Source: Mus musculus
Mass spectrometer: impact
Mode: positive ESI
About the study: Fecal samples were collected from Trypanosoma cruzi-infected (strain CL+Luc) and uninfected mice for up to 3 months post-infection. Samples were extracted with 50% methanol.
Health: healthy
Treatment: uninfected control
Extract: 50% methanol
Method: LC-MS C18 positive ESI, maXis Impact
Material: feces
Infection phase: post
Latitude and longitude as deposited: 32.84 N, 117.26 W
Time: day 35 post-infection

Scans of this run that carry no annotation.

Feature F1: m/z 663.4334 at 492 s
663.432 999
491.285 39
117.097 37
157.127 24
389.254 23
433.242 20
634.423 19
661.448 18
233.180 15
175.139 14
131.075 14
157.111 13
313.204 13
375.203 13
607.366 13
634.938 12
215.151 12
505.345 12
81.037 11
186.125 11
447.300 11
331.214 10

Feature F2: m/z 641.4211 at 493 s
641.419 999
612.415 58
117.095 52
175.137 36
581.392 33
612.925 32
389.250 29
621.386 26
87.050 21
115.082 20
505.302 20
639.428 18
117.061 18
447.265 17
581.720 17
313.203 16
81.037 16
331.171 14
563.354 13
613.404 13

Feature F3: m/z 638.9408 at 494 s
117.096 999
612.416 879
635.427 545
175.140 542
505.299 459
186.130 457
612.919 371
313.205 346
447.262 344
563.342 341
117.059 334
157.128 331
613.414 280
448.305 248
581.395 243
447.293 231
505.341 221
621.376 211
636.425 201
636.072 189

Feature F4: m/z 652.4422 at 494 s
117.096 999
649.414 716
650.405 670
649.919 577
650.749 527
607.365 449
433.243 418
648.917 391
233.183 379
650.078 364
313.201 352
361.226 341
447.299 333
389.245 321
593.393 310

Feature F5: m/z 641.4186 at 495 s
641.420 999
117.096 41
175.137 38
612.413 32
612.916 32
447.266 30
117.059 25
389.240 25
563.341 24
621.379 23
233.178 20
613.422 18
331.172 14
505.321 13
133.091 13
87.051 12
157.127 11
603.411 11
99.084 11
157.108 10
115.078 10
545.366 10

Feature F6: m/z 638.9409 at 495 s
612.412 999
117.097 415
447.254 413
635.436 391
117.061 384
505.302 376
563.335 352
157.126 347
389.217 345
635.390 286
635.935 277
447.294 267
175.137 259
157.107 257
331.209 245
186.129 241
621.382 238
612.903 234
108.092 228
99.085 212
487.322 212
448.265 201

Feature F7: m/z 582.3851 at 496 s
582.381 999
117.097 212
447.301 99
175.137 80
580.704 72
255.163 69
389.251 57
313.205 55
481.268 50

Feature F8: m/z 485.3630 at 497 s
485.363 999
483.381 108

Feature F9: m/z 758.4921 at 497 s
758.492 999
117.097 95
175.137 74
99.086 44
389.255 38
681.407 29
157.110 29
447.297 28
186.128 27
739.440 26
565.325 25
313.207 23
331.209 22
507.283 22
115.082 21
623.357 20
255.160 20
215.149 18
682.414 17
233.178 17
291.222 17
449.236 16

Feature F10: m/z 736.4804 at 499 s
736.480 999
117.097 62
175.138 31
389.252 31
157.109 29
447.295 29
103.044 28
579.334 27
233.179 24
695.413 22
186.129 22
347.172 21
313.198 19
157.128 17
115.082 17
99.085 17
505.334 17
637.375 17
463.253 16
87.050 16
331.212 14
696.424 14

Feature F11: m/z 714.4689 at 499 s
714.467 999
117.097 55
175.138 47
103.044 30
419.225 29
389.254 29
477.268 27
157.111 26
651.391 21
535.310 21
313.199 20
709.435 20
331.210 19
99.086 18
233.181 16
186.128 16
447.292 15
361.188 15
685.470 14
593.349 13
205.112 13
710.434 13

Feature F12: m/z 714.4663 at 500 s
714.466 999
117.096 64
175.138 44
709.440 34
157.109 34
447.294 30
651.390 30
389.256 27
233.180 24
157.127 24
535.315 24
186.129 21
593.355 20
99.086 19
419.228 18
477.267 17
505.337 16
115.080 16
685.467 15
313.201 14
563.374 12
652.394 11

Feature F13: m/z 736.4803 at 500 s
736.480 999
117.097 51
186.130 43
175.138 31
447.292 29
233.178 27
157.109 26
463.254 25
505.337 25
579.344 24
389.254 24
115.081 23
157.126 23
521.296 22
313.204 21
695.423 19
405.212 19
637.374 18
621.429 16
429.283 15
133.092 15
331.215 14

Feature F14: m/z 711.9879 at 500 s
117.096 999
175.138 819
186.128 529
651.392 511
709.440 425
157.128 380
685.471 367
708.476 353
477.275 347
108.092 328
419.228 321
593.350 295
233.180 280
447.296 278
313.202 260
389.251 249
115.082 246
535.311 244
99.085 227
137.109 210
103.045 206
205.110 199

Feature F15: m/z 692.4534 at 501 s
692.454 999
175.138 42
117.096 37
607.368 27
447.290 22
663.455 22
186.129 21
233.176 20
665.405 20
115.081 19
549.325 19
389.249 18
87.048 17
375.200 17
157.127 14
491.289 14
291.224 13
666.420 13
689.441 13
433.244 13
108.091 12
157.108 11

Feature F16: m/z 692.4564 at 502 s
692.453 999
117.097 48
175.138 43
433.244 32
233.182 31
689.443 25
607.368 23
186.129 23
157.110 22
115.080 21
389.252 21
549.323 21
491.281 20
663.446 20
317.163 20
665.413 19
375.202 19
313.203 18
505.335 17
103.045 16
108.091 16
447.295 16

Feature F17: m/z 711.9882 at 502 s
117.097 999
709.450 814
175.136 739
709.126 716
233.179 687
708.483 665
708.791 567
313.203 524
361.188 524
477.272 471
535.311 395
708.981 388
505.333 350
87.052 341
710.438 335
389.250 315
419.230 306
157.124 294
205.111 288
99.086 287
593.348 283
447.296 267

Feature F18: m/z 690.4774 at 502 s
117.096 999
175.137 904
665.411 580
607.371 573
549.327 556
157.129 424
433.244 364
186.127 338
103.045 324
491.285 322
233.182 313
663.449 302
371.248 267
313.208 264
447.294 255
389.255 246
157.110 236
448.304 234
492.288 234
505.339 232
87.051 225
663.969 223

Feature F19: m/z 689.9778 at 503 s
117.097 999
175.138 764
447.293 426
433.242 347
233.180 344
103.044 335
389.252 330
663.459 321
607.367 304
686.966 299
161.085 292
157.128 279
686.462 266
665.413 259
491.288 254
375.208 228
99.086 207
157.109 203
390.253 176
492.288 165
133.091 163
317.168 158

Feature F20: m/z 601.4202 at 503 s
117.097 999
447.294 594
389.251 490
505.336 473
175.138 440
563.380 410
599.694 274
133.093 271
233.182 269
331.211 267
481.258 267
599.374 226
598.355 178
506.348 167
99.084 153
291.237 153
564.382 150
313.201 148
115.079 146
448.298 146
273.170 144
484.802 142

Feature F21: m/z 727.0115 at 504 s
117.096 999
725.460 770
565.362 447
306.283 424
108.092 399
692.461 399
87.052 394
131.075 380
157.112 371
157.124 348
723.803 321
99.086 302
115.080 302
175.137 280
103.043 270
681.437 263
724.125 263
682.454 211
723.457 209
389.252 204
176.142 199
133.092 197

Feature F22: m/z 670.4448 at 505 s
670.441 999
641.942 50
175.135 48
117.096 47
233.180 41
447.290 37
389.255 36
117.060 32
621.383 26
505.327 26
641.438 24
115.079 21
157.114 20
175.098 19
505.298 19
389.217 18
313.197 16
430.286 16
255.164 15
563.341 14
176.141 14
103.044 13

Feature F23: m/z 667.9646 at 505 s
117.097 999
665.096 738
175.137 539
664.765 457
665.437 428
157.126 384
389.218 375
664.442 344
641.452 334
447.297 327
108.092 295
313.164 295
621.383 286
641.935 285
233.178 256
505.295 222
665.773 218
99.085 203
87.049 182
255.165 170
563.341 164
371.209 162

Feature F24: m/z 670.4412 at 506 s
670.440 999
117.097 82
641.446 34
563.341 33
447.258 31
389.226 29
175.137 26
641.944 20
157.105 18
117.060 17
233.180 17
621.378 17
505.305 16
186.128 14
331.172 13
157.127 13
313.201 12
506.305 12
186.109 12
255.159 12
610.086 12
87.050 11

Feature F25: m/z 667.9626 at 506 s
665.436 999
665.103 892
117.095 566
664.763 480
175.137 474
447.257 448
117.061 295
175.102 292
641.936 288
641.437 286
389.214 280
505.313 273
621.392 259
99.085 253
563.340 246
665.768 245
157.108 219
389.255 201
115.078 195
666.106 190
331.208 147
610.406 143

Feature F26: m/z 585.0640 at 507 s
389.254 999
331.210 843
553.317 781
175.136 774
144.082 717
505.336 690
447.294 648
117.097 629
491.306 629
583.389 602
520.325 549
582.389 549
371.236 545
133.091 541
313.197 515
495.277 511
404.238 366
89.067 351
437.243 351
462.286 324
177.114 317

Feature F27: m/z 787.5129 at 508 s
787.514 999
117.097 99
175.137 63
233.178 48
739.446 47
389.255 44
157.109 40
186.128 34
157.124 34
623.363 29
158.080 28
103.043 28
449.243 27
99.085 26
505.337 25
681.402 24
447.296 23
563.377 21
333.157 19
391.198 19
450.237 18
215.154 17

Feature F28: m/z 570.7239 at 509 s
117.098 999
331.213 638
447.290 634
389.259 625
175.139 591
393.212 565
313.204 519
188.107 510
567.345 510
469.294 506
568.364 476
505.331 459
233.175 451
545.368 442
133.089 429
411.242 417
115.080 400
89.066 353
371.247 349
451.254 349
387.240 344
563.390 340

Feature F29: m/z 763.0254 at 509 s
117.096 999
175.138 905
157.127 402
157.109 265
99.087 263
233.177 241
115.081 238
637.381 238
389.256 236
108.092 230
753.460 210
215.149 208
505.340 207
87.049 195
103.044 187
405.212 182
695.408 179
759.515 175
579.350 149
163.102 145
760.007 144
696.422 143

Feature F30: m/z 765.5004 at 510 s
765.502 999
117.096 68
175.137 57
99.086 40
233.181 40
389.254 38
103.044 37
447.299 34
463.250 33
753.462 30
157.108 29
115.081 28
695.426 28
637.385 27
505.339 23
313.203 22
563.375 21
521.297 20
754.461 20
405.213 20
157.127 19
186.126 18

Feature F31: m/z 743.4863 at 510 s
743.488 999
117.097 69
175.138 61
447.295 42
593.353 40
389.253 36
186.128 33
651.399 32
505.333 32
157.127 31
709.433 30
233.178 30
313.203 25
477.270 24
87.051 24
331.214 24
563.380 22
535.313 19
361.186 19
371.245 18
103.045 18
99.087 18

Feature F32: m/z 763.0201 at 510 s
117.096 999
175.139 746
233.179 410
695.423 389
759.512 381
313.201 367
186.130 319
157.108 310
157.126 307
99.087 304
753.471 298
637.381 282
760.010 273
463.253 271
389.253 237
103.046 226
579.334 206
447.291 203
147.071 202
405.210 191
696.424 187
191.095 174

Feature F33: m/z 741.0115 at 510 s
117.097 999
175.138 835
233.180 620
447.298 559
505.339 485
389.254 454
737.499 446
535.307 433
115.080 405
157.107 401
709.440 387
186.129 381
157.129 380
87.051 360
419.225 319
103.045 318
563.377 314
313.200 310
651.391 308
477.269 303
99.085 302
291.221 300

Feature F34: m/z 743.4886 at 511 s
743.488 999
117.096 70
175.138 46
389.253 42
447.292 37
709.435 36
651.398 35
157.108 34
593.350 33
505.336 26
313.202 24
186.129 24
157.125 24
233.180 23
361.188 22
535.310 21
419.228 21
87.050 20
331.210 17
99.087 17
103.043 17
477.271 17

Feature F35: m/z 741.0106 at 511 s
117.096 999
175.137 767
233.178 442
389.251 390
186.128 343
737.494 330
157.107 316
709.438 312
115.081 306
651.400 287
157.124 285
99.087 267
593.353 248
361.191 246
291.220 242
419.229 242
477.270 240
535.317 239
103.045 231
313.199 231
447.289 217
380.253 195

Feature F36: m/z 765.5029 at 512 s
765.502 999
117.097 100
175.137 80
157.109 56
186.130 55
579.345 49
447.296 46
233.178 44
695.418 38
157.127 33
389.254 31
115.081 31
753.462 30
313.204 27
637.375 25
331.210 24
521.298 23
463.256 22
347.171 22
215.149 20
81.036 20
133.091 19

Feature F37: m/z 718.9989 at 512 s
117.096 999
175.138 825
233.180 508
389.252 375
103.045 316
433.247 309
692.476 287
157.109 285
549.327 269
157.127 254
447.297 246
161.085 235
99.087 222
665.408 216
115.081 212
375.200 212
505.333 207
108.090 196
607.375 193
491.284 182
186.129 167
137.111 164

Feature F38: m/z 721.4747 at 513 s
721.473 999
117.096 56
175.138 41
447.295 35
433.242 29
103.045 27
389.253 27
157.108 25
665.409 24
157.124 23
233.179 22
491.288 18
549.330 17
607.367 16
692.470 16
161.085 15
331.211 15
375.201 14
186.128 14
99.086 13
371.246 13
313.202 13

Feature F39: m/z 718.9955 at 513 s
117.096 999
175.137 938
389.254 607
233.178 562
157.127 549
665.409 549
491.286 500
375.200 488
607.367 470
157.109 443
87.050 432
447.295 409
99.087 350
186.128 344
313.203 341
433.241 341
103.044 340
692.474 331
549.325 313
331.213 312
715.476 291
115.083 288

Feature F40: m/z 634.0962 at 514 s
117.096 999
389.253 868
447.296 828
563.384 825
505.333 788
331.212 599
175.138 590
621.420 450
448.296 416
115.079 405
157.108 389
233.181 383
506.330 365
157.125 329
535.325 298
564.362 287
87.050 283
313.207 283
445.280 278
593.382 276
631.065 274
622.423 260

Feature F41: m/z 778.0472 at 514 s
175.137 999
117.096 955
233.180 474
447.295 413
157.107 383
157.127 342
99.085 339
115.080 337
776.485 304
186.130 292
505.334 284
725.477 240
389.256 239
667.419 222
429.284 221
551.338 211
89.067 209
331.212 199
621.420 190
313.199 168
244.173 165
435.265 165

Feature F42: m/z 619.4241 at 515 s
117.097 999
447.296 793
389.255 697
505.339 591
99.086 432
157.129 389
233.178 354
177.117 352
563.375 345
597.351 341
115.082 337
175.137 310
133.091 300
313.203 289
481.261 261
144.081 256
540.312 241
232.134 226
540.008 221
513.325 219
87.051 215
542.336 215

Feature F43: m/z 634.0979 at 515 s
117.095 999
447.294 994
389.252 899
175.136 578
505.333 529
563.378 518
331.211 456
313.199 427
233.178 407
390.255 383
621.414 366
631.400 365
583.328 348
133.090 345
576.384 334
157.128 315
564.351 272
176.142 253
291.221 224
445.279 222
371.246 215
506.306 215

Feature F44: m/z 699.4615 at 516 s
699.461 999
117.098 66
175.138 53
389.219 35
117.059 31
563.346 31
133.092 31
447.271 29
679.428 28
505.297 27
670.460 26
697.427 26
389.248 24
99.087 22
233.180 22
505.336 22
313.203 19
621.399 18
186.128 18
331.214 17
639.766 17
157.124 15

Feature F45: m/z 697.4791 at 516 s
117.097 999
175.138 567
447.258 377
99.085 355
233.179 330
563.378 291
670.951 283
117.060 241
679.426 240
389.242 223
115.080 217
505.300 217
157.109 213
133.091 210
313.203 200
108.093 193
87.051 190
157.129 181
186.131 169
621.380 157
670.468 157
667.423 150

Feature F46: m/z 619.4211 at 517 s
175.137 999
389.252 904
447.294 872
117.096 866
505.344 650
563.376 572
481.264 552
313.198 546
115.081 543
539.302 482
619.413 482
331.215 456
166.094 451
390.258 436
597.350 413
542.338 410
506.338 404
133.091 390
177.119 387
455.278 387
144.084 381
616.393 355

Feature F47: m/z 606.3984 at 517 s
606.398 999
117.096 113
447.294 86
604.405 78
505.339 78
604.362 76
389.252 68
313.201 64
603.406 62
491.303 55
133.093 52
604.702 52
233.177 51
520.326 51
87.050 48
89.066 48
433.262 48
371.244 47
553.321 42
563.374 42
331.217 42
115.080 37

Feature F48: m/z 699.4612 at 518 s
699.460 999
117.096 61
175.138 39
447.257 34
233.179 31
389.253 30
505.302 29
679.422 27
157.108 26
670.458 25
621.382 25
186.130 24
389.219 21
505.331 20
563.336 20
447.297 19
331.211 18
186.108 16
371.244 15
313.202 15
696.464 14
89.065 14

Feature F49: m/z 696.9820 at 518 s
117.095 999
175.139 844
389.254 533
233.177 531
447.262 516
563.339 500
679.427 492
115.081 445
505.305 434
670.457 405
693.465 374
157.110 354
117.060 332
157.128 315
186.130 315
175.102 285
621.390 280
331.216 278
389.220 278
670.949 261
622.384 241
133.090 234

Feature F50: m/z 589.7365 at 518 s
389.253 999
447.294 927
117.096 749
175.137 544
563.379 520
505.336 500
331.212 410
99.088 390
133.091 381
509.292 348
157.127 333
313.208 326
411.252 315
527.831 313
157.107 305
567.335 305
186.129 283
233.181 278
255.163 278
587.545 270
451.250 254
393.214 248

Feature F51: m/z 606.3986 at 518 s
606.398 999
447.296 146
175.138 110
389.256 101
117.095 98
505.340 80
331.212 78
603.414 76
133.092 75
563.376 72
233.178 68
520.322 67
437.236 65
495.274 64
578.359 63
462.289 55
553.317 50
166.098 46
549.341 44
371.247 42
578.872 40
157.108 37

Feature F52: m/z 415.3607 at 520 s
151.080 999
191.111 143
152.082 116
177.097 71
192.115 46
123.086 41
300.885 26
205.123 26
179.112 22

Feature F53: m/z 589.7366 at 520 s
389.254 999
117.096 953
505.339 878
447.296 779
89.065 633
587.551 625
175.138 576
331.214 550
393.210 475
313.202 467
567.331 462
587.374 462
469.284 421
440.269 416
448.304 410
563.381 390
371.240 377
509.285 372
87.050 356
255.162 336
411.250 330
133.091 323

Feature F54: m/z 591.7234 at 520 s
591.722 999
389.256 111
117.097 100
447.296 91
313.200 78
331.215 77
99.086 76
393.213 70
505.337 68
527.340 55
567.340 55
133.090 53
175.140 49
87.049 45
563.374 45
589.387 39
451.253 39
589.689 37
469.291 34
440.268 33
371.241 31
509.297 30

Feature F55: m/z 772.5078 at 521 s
772.508 999
117.096 76
175.139 57
447.293 52
389.254 45
157.109 43
186.129 43
709.435 42
157.127 42
233.180 41
419.225 35
103.044 30
99.086 28
593.351 25
767.479 25
651.394 25
331.215 23
535.309 23
563.375 22
87.050 21
505.331 20
115.082 20

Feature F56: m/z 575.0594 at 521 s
389.253 999
117.097 934
447.297 898
331.214 845
505.336 766
313.200 661
115.082 534
175.136 527
133.091 504
573.430 504
465.264 468
389.737 403
81.075 383
371.242 354
448.297 354
349.184 347
503.323 341
418.758 331
572.027 331
418.262 328
87.051 324
157.126 308

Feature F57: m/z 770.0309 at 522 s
117.096 999
175.137 946
233.178 559
157.128 430
157.109 408
186.129 354
593.350 345
767.473 340
447.297 321
115.080 314
389.252 308
709.439 300
477.267 289
651.396 258
766.504 254
205.110 248
99.085 229
419.226 223
535.306 214
103.043 206
505.335 206
147.069 204

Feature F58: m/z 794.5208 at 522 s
794.522 999
117.097 89
175.139 74
99.086 54
233.179 48
389.255 45
521.296 45
637.378 44
405.212 41
157.109 38
447.298 38
186.128 36
579.332 35
505.342 35
753.459 33
157.125 32
791.850 32
87.049 31
695.418 27
347.172 27
621.416 25
331.217 25

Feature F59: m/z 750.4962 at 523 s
750.495 999
747.820 85
117.096 70
747.485 70
748.157 61
175.136 51
505.336 45
103.044 45
389.254 44
186.128 40
607.366 38
549.328 33
233.178 33
433.244 30
491.283 29
157.107 28
748.491 28
447.294 25
99.085 25
723.454 23
157.126 22
331.215 21

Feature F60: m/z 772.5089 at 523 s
772.509 999
117.097 81
175.138 67
233.177 41
767.478 41
99.086 40
447.298 40
389.254 40
186.127 37
535.314 36
709.440 34
157.127 31
157.108 29
593.354 29
651.394 28
172.096 26
115.080 25
505.333 25
652.396 22
215.151 21
419.226 21
477.269 19
